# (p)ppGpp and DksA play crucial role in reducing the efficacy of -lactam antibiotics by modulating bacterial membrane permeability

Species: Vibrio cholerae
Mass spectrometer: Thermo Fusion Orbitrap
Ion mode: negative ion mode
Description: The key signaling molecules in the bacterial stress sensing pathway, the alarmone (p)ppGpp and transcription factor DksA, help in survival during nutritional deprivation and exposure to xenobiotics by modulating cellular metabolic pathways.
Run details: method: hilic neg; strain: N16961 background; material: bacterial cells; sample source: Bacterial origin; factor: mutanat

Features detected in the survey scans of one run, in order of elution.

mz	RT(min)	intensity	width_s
462.324	2.15	2.2e4	18
675.003	2.15	1.8e4	34
820.339	2.15	1.6e4	37
927.677	2.15	1.5e4	41
586.664	2.15	1.4e4	32
585.998	2.15	1.1e4	21
286.071	2.15	8.1e3	21
693.336	2.18	5.7e4	41
980.680	2.18	4.9e4	39
981.346	2.18	4.9e4	41
980.015	2.18	4.6e4	44
978.683	2.18	3.9e4	36
784.338	2.18	3.8e4	37
481.323	2.18	3.8e4	32
692.670	2.18	3.4e4	41
677.000	2.18	3.4e4	41
552.660	2.18	3.3e4	36
302.981	2.18	3.2e4	34
765.339	2.18	3.0e4	39
978.018	2.18	2.9e4	43
732.000	2.18	2.7e4	36
873.342	2.18	2.7e4	37
490.490	2.18	2.7e4	39
782.341	2.18	2.6e4	36
553.325	2.18	2.6e4	36
802.671	2.18	2.5e4	18
874.673	2.18	2.5e4	39
658.001	2.18	2.5e4	43
801.340	2.18	2.3e4	30
872.011	2.18	2.2e4	32
127.016	2.18	2.1e4	14
841.335	2.18	2.0e4	37
729.337	2.18	2.0e4	46
464.321	2.18	1.8e4	39
876.760	2.18	1.8e4	16
434.491	2.18	1.7e4	44
932.260	2.18	1.7e4	16
588.661	2.18	1.5e4	41
984.008	2.18	1.4e4	43
941.517	2.18	1.4e4	14
518.655	2.18	1.4e4	34
870.680	2.18	1.3e4	46
728.006	2.18	1.3e4	36
876.005	2.18	1.3e4	43
519.987	2.18	1.2e4	36
942.682	2.18	1.2e4	18
889.511	2.18	1.2e4	32
929.008	2.18	1.1e4	34
763.341	2.18	1.1e4	23
542.494	2.18	1.1e4	32
976.686	2.18	1.1e4	39
804.668	2.18	1.1e4	28
986.990	2.18	9.9e3	18
841.242	2.18	8.7e3	12
499.323	2.18	7.8e3	16
424.247	2.21	5.5e4	14
677.665	2.21	3.5e4	37
551.994	2.21	3.5e4	32
766.670	2.21	3.2e4	37
834.012	2.21	3.0e4	32
479.992	2.21	2.8e4	34
678.331	2.21	2.7e4	43
675.668	2.21	2.5e4	36
642.995	2.21	2.5e4	30
481.989	2.21	2.4e4	39
891.509	2.21	2.0e4	39
837.757	2.21	2.0e4	34
871.345	2.21	2.0e4	41
515.327	2.21	1.9e4	32
819.008	2.21	1.9e4	41
928.342	2.21	1.7e4	32
800.008	2.21	1.7e4	36
728.671	2.21	1.6e4	30
930.762	2.21	1.5e4	39
804.002	2.21	1.5e4	39
605.663	2.21	1.4e4	39
944.679	2.21	1.4e4	44
769.333	2.21	1.3e4	37
329.153	2.21	1.2e4	71
425.657	2.21	1.2e4	20
733.332	2.21	1.1e4	37
703.641	2.21	1.0e4	23
497.659	2.24	4.5e4	43
218.941	2.24	4.0e4	41
411.983	2.24	3.4e4	43
766.004	2.24	3.4e4	37
436.488	2.24	3.3e4	28
500.988	2.24	2.9e4	41
445.322	2.24	2.8e4	43
220.938	2.24	2.7e4	39
697.996	2.24	2.6e4	39
640.999	2.24	2.4e4	39
661.329	2.24	2.3e4	37
803.337	2.24	2.0e4	25
550.663	2.24	2.0e4	39
482.654	2.24	1.9e4	32
427.654	2.24	1.9e4	36
384.483	2.24	1.8e4	30
501.653	2.24	1.8e4	39
843.652	2.24	1.6e4	53
